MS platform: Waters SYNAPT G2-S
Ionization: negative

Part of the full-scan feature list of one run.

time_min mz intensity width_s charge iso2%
4.53 418.208 4.8e2 6 - -
4.53 371.132 4.3e2 5 - -
4.55 473.069 3.7e3 6 1 -
4.55 273.170 1.9e3 5 1 -
4.55 237.124 1.6e3 4 - -
4.55 252.042 5.0e2 16 - -
4.56 447.126 6.9e3 6 1 9
4.56 515.082 6.4e3 15 1 12
4.56 198.113 3.6e3 6 - -
4.56 336.141 3.5e3 5 - -
4.56 243.123 2.6e3 10 1 -
4.56 368.078 2.2e3 5 1 -
4.56 624.146 2.2e3 6 1 -
4.56 404.076 1.9e3 4 - -
4.56 297.039 1.8e3 6 - -
4.56 427.195 1.3e3 5 - -
4.56 398.111 1.2e3 5 - -
4.56 215.002 9.4e2 27 - -
4.56 502.033 7.4e2 6 - -
4.56 419.031 5.9e2 6 - -
4.56 593.016 5.5e2 5 - -
4.58 351.016 4.4e3 28 1 -
4.58 387.163 3.7e3 5 1 -
4.58 403.159 1.7e3 6 - -
4.58 433.111 1.7e3 6 - -
4.58 155.108 1.2e3 6 - -
4.58 525.027 9.2e2 7 - -
4.58 508.049 8.4e2 8 - -
4.58 376.141 8.3e2 26 - -
4.58 403.196 5.9e2 9 - -
4.61 477.255 5.9e3 5 1 -
4.61 551.267 2.3e3 6 - -
4.61 431.189 2.3e3 9 1 -
4.61 319.139 1.6e3 5 - -
4.61 508.218 1.1e3 11 1 -
4.61 171.102 1.1e3 6 - -
4.61 378.154 5.5e2 7 - -
4.61 507.109 4.8e2 7 - -
4.63 306.062 7.6e3 6 - -
4.63 383.169 6.0e3 5 - -
